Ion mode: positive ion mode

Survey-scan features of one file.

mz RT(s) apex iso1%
158.004 632 1.1e1 -
182.986 632 2.7e1 -
113.021 632 1.3e1 -
112.520 632 1.2e1 -
130.008 632 5.1e0 -
477.283 633 3.2e1 28
733.295 633 7.1e0 -
111.986 633 1.6e1 -
137.972 633 6.1e0 -
492.276 634 1.1e1 -
112.965 634 1.0e1 -
115.966 635 1.6e1 -
102.090 635 1.2e1 -
185.990 635 9.1e0 -
184.986 637 2.4e1 -
492.280 638 1.6e1 -
130.009 638 7.1e0 -
112.524 639 1.6e1 -
695.391 639 8.1e0 -
145.931 639 8.1e0 -
368.153 639 4.1e0 -
110.023 640 3.4e1 -
182.984 640 2.6e1 -
101.077 640 1.2e1 -
101.506 640 4.1e0 -
186.970 641 3.5e1 -
184.991 641 2.2e1 -
353.272 642 3.2e1 -
143.963 642 1.8e1 -
100.013 642 1.1e1 -
101.513 642 8.0e0 -
699.363 643 1.3e1 -
354.278 644 1.8e1 -
138.980 644 7.1e0 -
353.277 644 4.3e1 -
694.382 644 2.2e1 -
143.966 644 1.8e1 -
112.517 644 1.0e1 -
115.970 645 2.0e1 -
165.981 645 7.5e0 -
110.525 645 5.1e0 -
130.968 645 2.1e1 -
155.006 645 1.8e1 20
169.983 645 9.1e0 -
158.007 645 8.1e0 -
492.275 646 9.1e0 -
171.988 646 4.1e0 -
154.996 647 2.0e1 -
577.277 648 1.4e1 -
102.040 648 7.5e0 -
241.886 648 1.6e1 -
100.010 648 7.3e0 -
137.989 648 4.9e0 -
595.288 649 6.1e0 -
130.014 649 7.2e0 -
155.002 650 2.5e1 -
111.982 650 1.0e1 -
126.965 650 5.1e0 -
201.010 650 2.0e1 -
151.978 650 4.1e0 -
186.971 651 3.0e1 -
101.075 651 1.6e1 -
100.016 651 7.1e0 -
184.986 651 1.8e1 -
101.014 651 6.1e0 -
275.207 652 5.1e0 -
143.966 652 1.7e1 -
112.967 652 1.2e1 -
158.006 652 1.1e1 -
102.127 652 6.1e0 -
163.987 652 5.1e0 -
102.093 653 1.4e1 -
494.338 653 6.2e0 -
137.995 654 5.1e0 -
128.954 655 2.5e1 -
110.021 655 3.2e1 -
184.991 655 1.8e1 -
112.521 656 1.2e1 -
114.019 656 4.6e0 -
130.008 656 6.1e0 -
302.977 656 5.1e0 -
171.996 657 7.1e0 -
128.957 658 2.8e1 -
143.961 658 2.4e1 -
558.176 658 1.1e1 -
112.969 658 6.1e0 -
111.524 658 2.6e1 -
111.981 658 1.3e1 -
300.981 658 8.1e0 -
149.949 658 4.1e0 -
184.992 659 2.6e1 -
487.245 659 2.6e1 -
278.223 659 2.4e1 -
112.520 659 1.2e1 -
102.130 659 5.1e0 -
117.956 659 9.1e0 -
143.969 660 2.7e1 -
520.267 660 8.1e0 -
487.253 661 2.5e1 -
115.967 661 1.8e1 -
130.008 661 8.1e0 -
142.953 661 5.1e0 -
113.017 662 1.2e1 -
158.001 662 1.1e1 -
331.145 662 4.1e0 -
112.960 662 8.1e0 -
163.996 662 4.1e0 -
139.031 663 5.1e0 -
334.261 663 2.1e1 -
156.015 663 4.1e0 -
100.015 664 1.0e1 -
101.071 666 8.1e0 -
149.023 666 4.1e0 -
113.966 666 4.0e1 -
111.522 666 2.3e1 -
137.971 667 6.1e0 -
115.971 667 2.4e1 -
144.984 667 7.1e0 -
143.001 667 6.1e0 -
637.214 667 6.1e0 -
110.524 667 5.1e0 -
145.964 668 1.1e1 -
114.968 668 6.1e0 -
469.130 669 5.1e0 -
110.022 669 2.7e1 -
635.207 670 1.8e1 -
158.009 670 1.1e1 -
102.096 670 1.5e1 -
506.264 670 9.1e0 -
139.991 672 3.8e1 -
112.522 672 1.2e1 -
165.990 672 8.1e0 -
223.983 672 6.1e0 -
101.007 672 6.1e0 -
287.635 672 4.1e0 -
142.957 672 6.1e0 -
353.274 673 2.9e1 -
111.525 673 2.5e1 -
620.261 673 5.1e0 -
182.983 674 3.0e1 -
130.970 674 2.4e1 -
184.989 674 2.3e1 -
337.279 674 1.1e1 -
158.003 674 7.1e0 -
101.510 674 5.1e0 -
140.955 675 8.1e0 -
112.964 675 7.8e0 -
581.275 675 1.0e1 -
506.260 675 1.0e1 -
537.314 675 8.1e0 -
243.893 675 8.1e0 -
138.987 675 4.3e0 -
113.020 676 2.5e1 -
158.007 676 8.1e0 -
499.309 676 4.1e0 -
128.957 676 2.2e1 -
130.007 677 6.1e0 -
139.033 677 5.1e0 -
505.266 677 3.2e1 -
145.952 677 1.1e1 -
223.999 677 6.1e0 -
110.020 678 3.2e1 -
101.074 678 1.5e1 -
469.242 679 4.5e1 -
201.006 679 1.1e1 -
143.964 680 2.3e1 -
101.512 680 4.1e0 -
488.265 680 2.5e1 -
471.254 680 9.1e0 -
110.522 680 6.1e0 -
530.235 680 4.1e0 -
600.170 680 4.1e0 -
100.963 681 6.1e0 -
100.014 681 1.1e1 -
112.967 681 1.1e1 -
507.271 682 1.7e1 -
112.520 682 1.6e1 -
527.250 682 1.5e1 -
107.072 682 5.8e0 -
128.954 682 2.4e1 -
184.992 682 2.0e1 -
145.955 682 1.2e1 -
469.243 683 3.4e1 -
601.259 683 6.1e0 -
114.969 683 4.1e0 -
130.972 683 1.4e1 -
101.069 683 6.9e0 -
117.968 684 1.0e1 -
158.967 684 3.3e1 -
336.267 684 2.1e1 -
452.243 684 2.0e1 -
115.964 684 1.7e1 -
143.968 685 2.3e1 -
542.315 685 1.5e1 -
111.522 686 2.3e1 -
142.997 686 8.0e0 -
140.995 687 1.4e1 -
101.010 687 7.0e0 -
113.968 688 4.4e1 -
141.000 688 1.6e1 -
354.277 689 2.4e1 -
443.191 689 6.1e0 -
619.261 689 1.0e1 -
337.281 690 2.5e1 -
158.963 690 3.5e1 -
241.894 690 1.8e1 -
263.252 690 5.1e0 -
165.985 691 1.4e1 -
145.962 691 1.1e1 -
158.968 691 3.8e1 -
537.304 691 2.5e1 -
184.988 691 2.4e1 -
201.007 691 1.1e1 -
480.319 691 5.7e0 -
261.227 692 1.7e1 -
507.275 692 1.2e1 -
115.970 693 1.9e1 -
155.004 693 1.7e1 -
102.096 693 9.9e0 -
171.990 693 5.1e0 -
479.295 693 3.0e1 -
128.953 693 1.8e1 -
201.013 694 1.5e1 -
259.203 694 5.1e0 -
143.966 694 2.8e1 -
159.975 694 9.1e0 -
110.523 694 5.3e0 -
101.509 695 7.1e0 -
125.969 695 7.1e0 -
333.249 695 3.1e1 -
598.303 695 7.1e0 -
110.023 696 2.8e1 -
579.289 696 2.8e1 -
619.276 696 1.0e1 -
100.016 696 9.9e0 -
117.965 696 8.1e0 -
114.019 696 6.1e0 -
110.523 696 5.3e0 -
169.981 696 7.1e0 -
184.986 697 3.2e1 -
597.313 697 1.4e1 -
128.031 697 4.1e0 -
505.264 697 1.6e1 -
335.262 698 4.6e1 -
112.964 698 1.0e1 -
186.958 698 1.8e1 -
336.273 698 1.2e1 -
140.997 699 1.2e1 -
138.968 699 6.1e0 -
391.277 699 4.1e0 -
529.256 699 6.1e0 -
341.908 699 4.1e0 -
199.991 699 4.1e0 -
145.956 700 1.1e1 -
243.886 700 7.8e0 -
144.987 700 7.3e0 -
100.956 700 5.4e0 -
115.970 701 2.2e1 -
579.289 701 2.1e1 -
598.294 701 5.8e0 -
111.522 702 3.1e1 -
128.954 702 1.9e1 -
112.519 702 1.6e1 -
279.234 702 4.1e1 -
159.967 702 9.1e0 -
137.978 702 8.1e0 -
178.993 702 6.1e0 -
142.993 703 7.9e0 -
182.985 703 2.8e1 -
101.073 703 1.4e1 -
336.261 703 1.2e1 -
114.969 703 6.1e0 -
337.286 704 1.9e1 -
149.026 704 7.1e0 -
636.241 704 5.1e0 -
112.092 704 4.1e0 -
354.929 704 4.1e0 -
113.967 705 3.4e1 -
113.019 705 2.0e1 -
108.966 705 5.1e0 -
335.260 705 3.0e1 -
261.230 706 1.1e1 -
112.518 706 2.1e1 -
149.992 706 5.1e0 -
126.978 706 4.1e0 -
184.992 707 3.4e1 -
112.972 707 7.2e0 -
142.995 707 7.0e0 -
110.518 707 5.1e0 -
114.021 708 5.1e0 -
244.892 708 4.2e0 -
507.282 709 1.1e1 -
165.992 710 1.0e1 -
128.957 710 2.0e1 -
471.252 710 7.1e0 -
102.092 711 9.1e0 -
338.271 711 5.1e0 -
522.296 711 2.1e1 52
102.128 711 7.5e0 -
184.987 712 2.8e1 -
115.964 712 1.7e1 -
178.998 712 5.1e0 -
143.960 713 2.7e1 -
542.426 713 6.1e0 -
117.961 714 1.5e1 -
110.522 714 4.1e0 -
454.373 714 2.9e1 -
111.523 714 2.8e1 -
489.354 714 2.1e1 -
112.524 714 1.6e1 -
155.977 714 5.1e0 -
416.304 715 6.1e0 -
184.992 715 3.4e1 -
313.240 715 3.1e1 -
110.018 715 2.6e1 -
459.351 715 1.4e1 -
157.002 715 1.0e1 -
101.967 715 4.1e0 -
616.477 716 9.1e0 -
100.967 716 4.1e0 -
445.319 716 4.7e1 -
366.328 716 4.2e1 -
139.989 716 3.6e1 -
423.335 716 3.1e1 -
498.403 716 2.6e1 -
511.370 716 6.1e0 -
131.971 716 4.1e0 -
425.366 717 1.2e1 -
142.993 717 8.8e0 -
110.021 717 3.4e1 -
101.074 717 1.0e1 -
410.349 718 4.0e1 -
446.319 718 1.4e1 -
100.014 718 1.7e1 -
352.312 719 1.5e1 -
433.238 719 1.4e1 -
158.005 719 1.2e1 -
140.997 720 2.1e1 -
113.020 720 1.9e1 -
155.982 720 4.6e0 -
139.034 720 4.1e0 -
113.968 721 4.5e1 -
100.513 721 3.9e1 -
186.969 721 2.8e1 -
579.290 721 1.6e1 -
459.333 721 1.5e1 -
107.074 721 4.7e0 -
381.327 721 1.7e1 -
137.967 721 1.2e1 -
490.357 721 5.1e0 -
156.975 722 7.9e0 -
102.126 722 5.1e0 -
380.345 723 4.7e1 -
111.524 723 3.1e1 -
402.286 723 1.7e1 -
144.994 723 6.1e0 -
410.356 724 4.3e1 -
396.338 724 3.9e1 -
371.284 724 2.0e1 -
102.095 724 1.6e1 -
337.276 724 9.1e0 -
581.326 724 4.1e0 -
158.969 725 3.3e1 -
115.969 725 2.5e1 -
111.967 725 6.1e0 -
143.965 725 3.8e1 -
441.372 725 1.0e1 -
519.147 725 4.1e0 -
263.152 726 5.5e0 -
468.403 726 1.7e1 -
484.390 727 2.9e1 -
154.979 727 1.1e1 -
313.917 727 1.0e1 -
161.974 727 5.1e0 -
112.521 727 2.1e1 -
102.036 727 6.1e0 -
424.356 728 2.7e1 -
438.365 728 1.0e1 -
397.352 728 8.1e0 -
159.968 728 7.1e0 -
183.964 728 5.2e0 -
184.986 728 4.1e1 -
379.310 728 3.3e1 -
425.377 728 1.0e1 -
101.012 728 8.7e0 -
112.958 728 8.1e0 -
111.914 728 4.1e0 -
111.522 729 3.3e1 -
101.070 729 1.3e1 -
396.331 729 2.7e1 -
313.240 729 2.1e1 -
155.008 729 1.1e1 -
497.338 730 3.1e1 -
498.405 730 1.7e1 -
445.320 730 1.8e1 -
522.355 731 3.9e1 -
423.345 731 2.2e1 -
224.000 731 1.2e1 -
117.961 731 1.1e1 -
154.972 731 1.2e1 -
